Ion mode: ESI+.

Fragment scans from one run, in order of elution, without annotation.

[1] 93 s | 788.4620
70.0681  10.5; 84.0485  7.3; 102.0579  6.6; 115.0899  22.0; 136.0794  22.2; 140.1101  44.0; 185.1329  100.0; 198.1285  7.9
226.1234  26.0; 296.1657  7.3

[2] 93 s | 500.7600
91.0541  55.6; 135.0592  34.8; 136.0791  100.0; 141.0598  36.6; 192.1436  54.3; 198.2256  82.0; 200.1392  43.6; 206.1117  30.6
243.1134  29.7; 249.1319  59.5

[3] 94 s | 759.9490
70.0686  13.5; 102.0579  10.2; 115.0919  14.2; 136.0789  66.2; 140.1100  50.0; 183.1529  17.9; 185.1325  100.0; 186.1353  11.9
226.1251  10.3; 249.1645  10.5

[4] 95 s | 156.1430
85.0111  26.5; 87.0716  26.5; 115.0587  100.0; 127.0550  20.6; 128.0622  35.9; 129.0707  21.1; 141.0744  47.8; 142.0747  29.3
143.0772  24.4; 154.0739  29.1

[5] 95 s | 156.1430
77.0441  16.6; 87.0702  24.3; 89.0439  16.2; 115.0582  100.0; 128.0665  27.4; 129.0723  22.3; 141.0727  25.1; 142.0662  20.8
142.0779  25.1; 143.0809  30.4

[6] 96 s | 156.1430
87.0715  31.6; 91.0573  29.1; 101.0406  24.0; 115.0589  100.0; 127.0592  31.2; 128.0670  24.9; 129.0796  41.5; 141.0691  20.6
142.0730  22.4; 154.0775  28.2

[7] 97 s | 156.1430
77.0408  20.2; 89.0419  37.8; 93.0450  22.3; 115.0593  96.4; 128.0666  97.4; 129.0725  24.9; 130.0707  21.8; 141.0710  100.0
142.0797  22.8; 143.0712  22.5

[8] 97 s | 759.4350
70.0685  12.9; 86.1008  6.6; 115.0901  14.3; 136.0800  34.4; 140.1106  47.4; 185.1330  100.0; 186.1355  7.9; 226.1240  14.8
296.1650  8.6; 534.3970  10.7

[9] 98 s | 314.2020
96.0834  92.4; 98.0629  48.6; 106.0532  77.2; 110.0629  48.6; 112.0776  100.0; 114.0957  46.9; 124.0811  56.9; 166.1282  84.8
182.1202  53.6; 208.1362  43.5

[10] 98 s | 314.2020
81.0724  65.3; 93.0733  66.1; 96.0854  72.1; 97.0708  65.3; 98.0641  91.8; 106.0531  92.9; 120.0841  76.7; 122.0973  76.1
156.1429  83.3; 166.1286  100.0

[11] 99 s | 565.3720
105.0715  52.7; 131.0879  39.5; 136.1138  45.6; 145.1037  69.1; 173.1354  39.9; 182.1215  100.0; 183.1241  52.9; 195.1239  45.4
211.1542  45.5; 253.1636  58.9

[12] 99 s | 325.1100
86.9909  34.1; 123.0058  64.4; 124.0124  29.8; 137.0200  91.6; 141.9823  35.7; 165.0537  68.4; 180.9948  44.9; 182.0017  96.2
195.0128  89.9; 209.8820  100.0

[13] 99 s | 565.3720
70.0686  48.0; 91.0559  63.4; 119.0891  68.4; 136.1148  97.0; 143.0931  56.5; 169.1069  100.0; 174.0976  48.0; 182.1226  82.6
211.1159  49.9; 253.1704  62.7

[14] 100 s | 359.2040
79.0575  11.8; 97.0791  62.3; 103.0576  50.7; 107.0522  19.7; 109.0802  12.3; 153.0697  9.9; 211.1492  100.0; 212.1528  8.9
245.1346  25.1; 359.2026  85.6

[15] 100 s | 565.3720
70.0685  54.6; 105.0722  56.8; 119.0910  55.3; 131.0878  41.1; 136.1171  44.6; 169.1048  53.0; 182.1196  100.0; 183.1245  60.5
212.1117  48.5; 225.1684  52.1

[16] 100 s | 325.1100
123.0042  41.2; 137.0202  57.3; 141.9796  23.8; 165.0537  45.1; 172.1143  21.2; 182.0024  52.2; 195.0070  39.4; 209.8770  100.0
227.8877  21.8; 265.0890  22.0

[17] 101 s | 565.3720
70.0683  64.4; 129.0742  53.9; 136.1148  58.8; 145.1038  70.5; 157.1044  58.9; 169.1049  57.5; 182.1216  100.0; 183.1200  60.4
186.0962  62.7; 253.1633  71.1

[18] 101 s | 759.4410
70.0681  21.9; 115.0898  18.7; 136.0797  32.1; 140.1109  36.4; 168.1068  24.3; 185.1333  100.0; 186.1372  12.0; 214.1143  17.6
226.1236  16.9; 296.1674  11.8

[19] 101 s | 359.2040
79.0578  12.5; 97.0790  70.9; 103.0576  61.2; 107.0520  18.6; 109.0795  15.2; 153.0701  12.3; 211.1491  100.0; 212.1521  11.2
245.1337  24.4; 359.2031  91.0

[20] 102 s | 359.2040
103.0578  6.7; 109.0798  5.5; 131.0541  5.1; 153.0695  8.9; 199.1266  4.1; 211.1482  100.0; 212.1515  10.0; 245.1334  22.5
359.2018  89.1

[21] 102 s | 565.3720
70.0693  38.6; 94.0701  30.9; 105.0735  42.4; 129.0739  26.4; 136.1140  29.9; 157.1061  25.3; 182.1207  100.0; 183.1199  28.9
209.1343  31.2; 225.1702  27.4

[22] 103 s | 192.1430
77.0423  23.4; 79.0571  16.1; 105.0735  30.2; 106.0689  38.5; 107.0752  27.6; 120.0827  85.1; 121.0897  16.4; 122.0986  21.9
134.1002  100.0; 148.1177  19.0

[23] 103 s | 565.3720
70.0685  57.7; 94.0699  62.3; 131.0902  53.1; 136.1149  48.5; 145.1048  66.4; 157.1041  62.5; 159.1178  62.8; 182.1178  100.0
183.1199  50.6; 225.1731  55.8

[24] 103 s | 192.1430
77.0409  24.1; 91.0578  20.4; 103.0574  21.4; 105.0726  35.7; 106.0698  51.4; 120.0848  66.2; 121.0899  20.7; 134.0999  100.0
148.1157  24.8; 151.0918  19.5

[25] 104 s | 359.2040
103.0562  5.4; 109.0797  6.5; 153.0695  7.1; 186.1338  5.6; 199.1288  4.3; 211.1483  100.0; 212.1524  9.9; 245.1332  22.6
359.2016  90.8

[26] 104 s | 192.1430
77.0402  14.7; 79.0570  13.0; 91.0575  15.2; 105.0724  33.7; 106.0680  37.9; 107.0760  21.4; 120.0835  65.9; 121.0920  26.3
122.0995  15.1; 134.0999  100.0

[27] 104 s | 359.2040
79.0571  8.7; 97.0793  61.9; 103.0578  53.2; 107.0531  17.2; 109.0794  16.1; 131.0543  8.9; 153.0681  10.5; 211.1489  92.6
245.1351  19.2; 359.2032  100.0

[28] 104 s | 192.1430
77.0409  14.9; 91.0583  16.1; 106.0699  35.9; 107.0761  21.9; 119.0758  15.8; 120.0849  70.2; 121.0913  21.4; 122.0990  14.1
134.1004  100.0; 148.1178  14.3

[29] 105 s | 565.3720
119.0860  47.5; 142.0802  49.4; 143.0886  45.7; 157.1046  67.0; 159.1202  43.3; 182.1217  100.0; 209.1029  39.8; 225.1665  53.2
251.1560  39.3; 253.1647  48.0

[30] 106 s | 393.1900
79.0564  8.4; 97.0796  41.6; 103.0575  71.6; 107.0517  24.0; 109.0799  10.8; 131.0537  13.0; 153.0698  9.2; 245.1344  100.0
246.1360  9.4; 393.1871  77.4

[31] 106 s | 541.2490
70.0707  5.6; 105.0741  10.9; 229.0899  13.6; 257.0826  11.9; 379.1957  7.2; 380.1939  6.3; 405.2138  11.8; 423.2218  100.0
424.2231  22.3; 425.2310  6.5

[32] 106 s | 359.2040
77.0406  10.3; 79.0579  14.3; 97.0791  61.1; 103.0574  48.0; 107.0523  10.3; 109.0796  18.5; 153.0713  9.8; 211.1495  92.1
245.1329  12.0; 359.2032  100.0

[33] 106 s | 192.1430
105.0728  13.5; 106.0683  38.0; 107.0765  29.9; 118.0688  13.0; 120.0838  84.5; 121.0904  23.9; 122.0985  17.7; 134.1000  100.0
135.1041  13.1; 148.1169  14.9

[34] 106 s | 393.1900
79.0578  7.7; 97.0796  44.8; 103.0580  63.3; 107.0535  22.5; 109.0801  9.5; 131.0530  15.9; 153.0709  9.6; 245.1341  100.0
246.1396  15.9; 393.1894  70.5

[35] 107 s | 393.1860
79.0578  17.1; 97.0789  38.4; 103.0573  67.2; 107.0528  23.1; 109.0795  11.6; 131.0523  13.4; 153.0702  10.3; 245.1344  100.0
246.1374  11.0; 393.1881  72.2

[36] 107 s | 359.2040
79.0566  13.8; 97.0798  58.9; 103.0580  58.1; 107.0538  14.7; 109.0795  16.5; 131.0532  11.8; 211.1482  93.4; 212.1502  12.1
245.1331  25.6; 359.2017  100.0

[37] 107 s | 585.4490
122.0991  7.7; 123.0960  10.6; 124.1034  73.6; 125.1104  4.0; 139.1267  100.0; 140.1295  8.1

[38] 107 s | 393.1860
77.0422  9.5; 79.0570  16.5; 97.0787  43.9; 103.0571  68.8; 107.0525  25.4; 109.0778  14.3; 153.0693  10.6; 245.1343  100.0
246.1365  10.7; 393.1882  65.4

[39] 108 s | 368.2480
91.0592  100.0; 104.0588  56.3; 105.0725  88.5; 115.0588  59.3; 128.0648  65.9; 129.0727  65.4; 131.0850  54.0; 141.0742  69.3
154.0775  54.7; 181.1044  52.3

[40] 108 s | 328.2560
74.0632  85.7; 81.0737  14.4; 84.0460  16.5; 91.0562  15.0; 93.0741  25.1; 95.0898  18.5; 102.0582  100.0; 120.0694  70.5
136.0655  22.8; 209.8782  41.1

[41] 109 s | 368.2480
79.0566  37.4; 91.0575  100.0; 95.0872  41.1; 105.0732  56.0; 115.0586  48.6; 128.0650  44.0; 155.0901  63.3; 167.0907  39.6
169.1045  44.4; 183.1155  39.1

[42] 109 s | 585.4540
122.1001  8.6; 123.0962  9.3; 124.1033  67.8; 139.1271  100.0; 140.1305  10.1; 542.4133  7.3

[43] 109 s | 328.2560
74.0634  88.9; 84.0473  15.4; 93.0725  24.1; 95.0883  25.9; 102.0587  100.0; 109.1042  20.4; 120.0689  78.4; 136.0652  43.2
209.8786  65.3; 227.8882  33.1

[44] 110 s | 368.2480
79.0561  74.9; 86.0995  68.0; 91.0568  95.9; 93.0717  68.9; 95.0877  73.1; 105.0722  68.9; 128.0648  100.0; 129.0724  94.6
141.0749  62.7; 167.0884  82.4

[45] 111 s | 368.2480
86.1004  51.7; 91.0571  100.0; 93.0726  49.0; 95.0898  47.9; 105.0707  74.1; 129.0731  50.8; 131.0883  49.1; 155.0909  54.0
167.0901  61.5; 310.3180  76.9

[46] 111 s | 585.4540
122.0993  6.0; 123.0943  10.8; 124.1022  61.8; 125.1053  5.9; 139.1266  100.0; 140.1298  5.7

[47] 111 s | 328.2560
74.0634  100.0; 79.0577  10.5; 81.0730  13.6; 84.0474  15.2; 93.0719  16.0; 95.0885  14.1; 102.0584  85.8; 109.1048  11.8
120.0693  69.8; 209.8780  18.6

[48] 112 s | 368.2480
81.0721  40.3; 86.1010  54.4; 91.0582  100.0; 105.0727  90.3; 117.0722  54.8; 131.0884  42.7; 141.0736  41.4; 142.0493  61.9
155.0902  41.6; 310.3204  66.8

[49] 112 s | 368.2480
86.0997  47.8; 91.0573  100.0; 105.0719  53.3; 117.0737  36.7; 128.0670  39.1; 129.0739  54.4; 155.0902  35.7; 167.0889  37.6
186.1323  49.0; 310.3165  41.4

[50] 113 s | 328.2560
74.0632  100.0; 79.0579  9.6; 81.0734  18.9; 84.0472  16.3; 93.0734  15.4; 95.0892  16.4; 102.0586  92.8; 109.1041  14.1
120.0687  63.3; 209.8795  23.0

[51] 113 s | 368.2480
77.0420  20.8; 91.0583  48.7; 95.0890  24.4; 105.0727  48.8; 129.0747  31.9; 131.0897  21.7; 141.0751  25.5; 155.0885  19.6
186.1322  100.0; 228.1401  21.2

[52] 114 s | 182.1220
77.0449  66.9; 80.9757  58.6; 94.0687  100.0; 115.0570  76.1; 127.0580  87.6; 128.0625  66.6; 142.0782  31.5; 152.0681  53.2
153.0734  30.2; 165.0752  47.1

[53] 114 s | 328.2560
74.0625  100.0; 79.0573  19.3; 81.0727  28.5; 93.0733  27.8; 95.0878  23.1; 102.0585  78.0; 106.0535  17.3; 120.0698  77.4
121.1028  16.3; 209.8788  66.9

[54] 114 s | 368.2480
86.0991  11.7; 91.0583  28.6; 95.0887  16.5; 105.0742  21.0; 115.0574  14.9; 129.0726  11.4; 131.0907  16.3; 173.1234  16.1
186.1318  100.0; 195.1265  12.9

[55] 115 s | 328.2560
74.0629  88.6; 91.0577  30.0; 93.0727  31.9; 95.0882  25.2; 102.0586  100.0; 106.0534  21.4; 107.0870  33.6; 120.0695  55.5
209.8778  70.5; 227.8887  29.7

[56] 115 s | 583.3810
105.0735  24.1; 119.0886  34.0; 124.1025  65.4; 136.1162  24.4; 139.1270  100.0; 145.1055  25.2; 182.1207  71.2; 183.1205  26.7
211.1516  22.2; 253.1636  28.8

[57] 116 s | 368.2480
86.0989  15.2; 91.0561  14.4; 143.0885  11.3; 145.1046  12.1; 171.1092  18.0; 172.1179  13.5; 173.1236  16.7; 186.1321  100.0
200.1120  10.8; 228.1474  13.9

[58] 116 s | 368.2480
72.0818  12.7; 81.0746  13.4; 91.0571  30.4; 105.0754  14.5; 117.0729  12.8; 129.0719  27.5; 142.0788  15.2; 155.0875  14.7
186.1332  100.0; 187.1384  12.6

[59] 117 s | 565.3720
70.0672  34.4; 91.0565  37.8; 122.0652  39.6; 136.1155  40.9; 145.1033  64.7; 169.1090  59.8; 182.1251  100.0; 183.1246  46.0
209.1369  35.9; 225.1673  53.3

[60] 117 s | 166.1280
79.0568  11.6; 80.0535  35.5; 81.0612  11.5; 93.0607  19.5; 94.0681  100.0; 95.0741  16.8; 96.0837  11.9; 108.0840  73.6
122.1000  44.8; 123.1054  9.0

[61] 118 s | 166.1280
80.0535  9.9; 93.0603  19.0; 94.0683  100.0; 95.0746  11.6; 96.0834  9.0; 107.0754  6.5; 108.0841  84.0; 109.0875  6.9
122.1000  52.2; 123.1059  9.2

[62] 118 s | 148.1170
77.0430  40.2; 91.0574  50.8; 105.0702  18.7; 106.0709  24.9; 115.0559  21.0; 117.0616  75.8; 118.0684  100.0; 130.0686  21.9
131.0753  18.3; 132.0838  92.6

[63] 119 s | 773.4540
70.0677  14.6; 84.0469  6.2; 115.0898  18.5; 136.0786  23.7; 140.1107  47.1; 185.1327  100.0; 186.1363  8.2; 226.1228  20.1
296.1632  6.9; 534.3989  9.5

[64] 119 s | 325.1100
81.0742  14.2; 120.0699  16.1; 137.0223  21.3; 140.0535  17.1; 151.0377  18.9; 167.0641  77.1; 185.0776  19.2; 195.0096  25.2
209.8796  100.0; 227.8891  40.3

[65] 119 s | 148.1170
90.0507  27.6; 91.0583  100.0; 105.0712  20.7; 106.0689  19.0; 108.0847  15.9; 115.0586  16.9; 117.0603  99.0; 118.0697  63.0
132.0845  96.0; 148.1136  14.5

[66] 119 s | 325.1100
102.0577  23.9; 123.0055  17.7; 137.0221  30.0; 140.0513  25.6; 167.0643  67.5; 182.0040  19.1; 185.0772  23.8; 209.8778  100.0
227.8921  50.8; 279.1011  21.1

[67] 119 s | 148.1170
77.0412  28.3; 79.0593  16.8; 80.0516  17.1; 90.0483  22.2; 91.0571  59.1; 115.0574  36.4; 117.0614  100.0; 118.0688  43.2
130.0676  21.5; 132.0835  91.2

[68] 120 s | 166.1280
80.0533  10.0; 93.0601  23.1; 94.0686  100.0; 95.0739  16.4; 96.0843  9.2; 107.0766  6.7; 108.0842  94.9; 109.0890  7.3
122.0997  57.7; 123.1056  11.8

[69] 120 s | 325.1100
74.0628  23.2; 93.0748  16.5; 95.0900  17.6; 102.0568  34.5; 120.0696  23.3; 137.0204  24.2; 167.0657  100.0; 185.0735  15.4
209.8800  74.8; 227.8925  17.9

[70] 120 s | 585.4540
122.0994  5.5; 123.0957  11.9; 124.1029  57.6; 125.1043  5.2; 139.1257  100.0; 140.1096  7.0; 140.1312  4.4; 155.0916  5.0
182.1217  4.4

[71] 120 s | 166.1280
79.0573  12.5; 80.0535  33.4; 81.0611  9.6; 93.0602  16.6; 94.0682  100.0; 95.0752  17.0; 96.0838  13.8; 108.0840  75.0
122.1002  48.6; 123.1070  9.5

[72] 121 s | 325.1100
74.0635  33.2; 93.0723  20.7; 102.0563  38.4; 120.0696  19.7; 140.0530  19.3; 167.0648  100.0; 182.0025  15.8; 185.0765  13.5
209.8779  76.4; 227.8904  28.6

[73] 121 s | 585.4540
122.1025  8.0; 123.0981  9.3; 124.1034  68.1; 136.1154  5.2; 139.1268  100.0; 140.1117  10.3; 140.1304  7.8

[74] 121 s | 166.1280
80.0528  10.2; 93.0595  19.6; 94.0683  100.0; 95.0742  15.1; 96.0822  6.0; 107.0756  8.1; 108.0839  77.4; 109.0900  6.1
122.0999  35.7; 123.1059  11.5

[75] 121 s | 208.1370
80.0535  20.2; 94.0683  100.0; 95.0759  50.1; 96.0837  63.2; 108.0844  98.7; 122.1001  78.1; 123.1073  50.0; 124.1148  27.9
148.1164  18.2; 166.1268  76.7

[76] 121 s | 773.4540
70.0687  12.6; 102.0605  5.2; 115.0904  15.7; 136.0778  27.4; 140.1098  36.0; 183.1545  7.3; 185.1328  100.0; 186.1345  5.4
226.1232  18.8; 534.3928  5.5

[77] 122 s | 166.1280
79.0575  17.8; 80.0533  23.1; 81.0593  11.1; 93.0606  28.3; 94.0682  100.0; 95.0748  14.9; 96.0850  19.2; 108.0840  87.5
122.0995  41.6; 123.1059  12.6

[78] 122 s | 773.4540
70.0686  28.0; 84.0480  9.5; 115.0888  11.6; 136.0791  31.3; 140.1099  43.0; 183.1537  13.6; 185.1329  100.0; 211.1459  9.7
226.1242  24.9; 534.3972  9.1

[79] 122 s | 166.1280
79.0578  14.0; 80.0533  49.9; 81.0579  16.5; 93.0622  27.3; 94.0680  100.0; 95.0735  16.9; 96.0850  14.0; 108.0836  77.6
122.0987  61.4; 164.0627  14.7

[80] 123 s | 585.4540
97.0791  6.3; 105.0736  4.7; 111.0951  5.7; 122.0985  8.5; 123.0967  12.1; 124.1030  78.0; 125.1082  5.9; 139.1264  100.0
140.1100  16.0; 140.1311  12.8

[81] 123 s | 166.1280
79.0565  15.7; 80.0526  40.7; 93.0615  14.7; 94.0678  100.0; 95.0751  16.3; 96.0826  22.7; 108.0847  72.9; 122.0994  39.5
139.0594  12.5; 152.0668  12.9

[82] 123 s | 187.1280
103.0572  31.3; 105.0728  36.2; 130.0688  100.0; 131.0739  57.8; 144.0847  25.9; 145.0860  29.1; 146.0945  37.8; 171.0952  34.9
172.1033  29.5; 187.1279  98.1

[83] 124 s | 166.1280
80.0532  35.6; 93.0602  30.4; 94.0686  100.0; 95.0760  17.9; 107.0794  12.7; 108.0832  62.5; 115.0585  13.1; 122.1006  33.0
139.0580  16.2; 152.0670  16.1

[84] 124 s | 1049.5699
136.0797  42.1; 212.2421  100.0; 237.2276  15.3; 278.1190  18.7; 337.2877  14.8; 355.3049  22.3; 368.2953  26.2; 424.3188  20.5
469.3454  18.2; 531.3645  14.3

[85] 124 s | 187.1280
103.0576  17.3; 105.0735  29.6; 130.0693  80.7; 131.0764  36.9; 144.0832  21.1; 145.0854  20.0; 146.0941  25.6; 171.0962  23.4
172.1034  27.4; 187.1280  100.0

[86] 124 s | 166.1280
77.0387  10.9; 78.0387  12.3; 80.0520  24.1; 93.0613  20.7; 94.0685  100.0; 95.0744  12.8; 96.0848  14.5; 108.0841  60.7
122.1005  51.3; 152.0667  11.0

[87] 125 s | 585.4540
70.0689  5.2; 105.0744  5.5; 119.0900  5.4; 122.1026  16.1; 123.0965  12.7; 124.1027  80.7; 125.1060  7.5; 139.1265  100.0
140.1083  11.3; 140.1295  6.1

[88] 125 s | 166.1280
93.0619  47.4; 94.0684  100.0; 95.0738  18.2; 107.0760  17.9; 108.0848  96.0; 115.0574  25.3; 122.0999  77.1; 123.1032  22.0
152.0667  19.4; 164.0627  36.0

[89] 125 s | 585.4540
122.1004  4.2; 123.0946  10.6; 124.1031  69.0; 125.1034  6.5; 133.1040  4.6; 139.1267  100.0; 140.1093  12.0; 140.1291  8.0
182.1192  6.6; 542.4035  4.4

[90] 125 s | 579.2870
70.0678  24.6; 93.0736  14.0; 138.0560  24.6; 182.1227  32.0; 235.1117  37.5; 335.1646  70.8; 382.1821  18.9; 432.2174  100.0
433.2230  20.1; 579.2895  38.9

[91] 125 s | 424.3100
70.0674  16.0; 120.0859  20.3; 144.0872  13.8; 228.1546  15.0; 237.0287  16.9; 294.2258  17.4; 310.2513  16.4; 311.2227  83.4
312.2361  16.4; 424.3088  100.0

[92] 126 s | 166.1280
80.0520  33.8; 93.0620  34.8; 94.0700  94.9; 95.0755  33.8; 96.0855  24.2; 107.0797  25.9; 108.0848  100.0; 122.0985  80.4
123.1078  29.1; 152.0629  24.2

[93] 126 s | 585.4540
97.0798  7.5; 111.0946  5.0; 122.0968  4.6; 123.0956  7.7; 124.1030  72.1; 131.0868  4.4; 139.1263  100.0; 140.1078  11.2
140.1293  8.0; 542.4093  6.0

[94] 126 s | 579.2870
70.0690  16.7; 91.0569  15.0; 145.1043  14.6; 182.1200  29.5; 235.1111  31.0; 335.1629  59.4; 382.1765  24.3; 432.2179  100.0
433.2177  20.5; 579.2909  30.7

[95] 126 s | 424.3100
91.0575  30.2; 145.0913  16.0; 199.1186  16.9; 213.0927  14.3; 250.9954  19.0; 293.2186  20.6; 310.2310  16.6; 311.2252  100.0
312.2255  22.3; 424.3114  93.1

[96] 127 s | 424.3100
67.0570  12.6; 81.0741  14.9; 136.0708  16.9; 186.1367  18.8; 197.0730  15.9; 222.1047  16.3; 292.2301  15.1; 311.2242  87.8
364.2471  18.0; 424.3106  100.0

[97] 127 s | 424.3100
121.0688  17.2; 154.0880  22.0; 161.0925  24.0; 185.1230  24.7; 217.1262  18.1; 252.1742  21.1; 292.2258  73.2; 311.2224  100.0
364.2500  70.5; 424.3090  90.9

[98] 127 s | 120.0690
77.0401  54.7; 78.0285  29.3; 79.0576  19.4; 80.0543  25.9; 91.0589  18.6; 92.0530  19.4; 93.0564  24.0; 94.0684  31.6
104.0517  32.3; 106.0685  100.0

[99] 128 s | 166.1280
80.0536  26.8; 93.0595  20.6; 94.0688  100.0; 95.0731  27.7; 96.0833  21.9; 108.0840  73.0; 122.0976  25.8; 123.1091  17.0
152.0667  22.7; 164.0673  17.6

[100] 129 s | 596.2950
212.0584  50.2; 363.2001  9.0; 407.2265  100.0; 408.2305  23.1
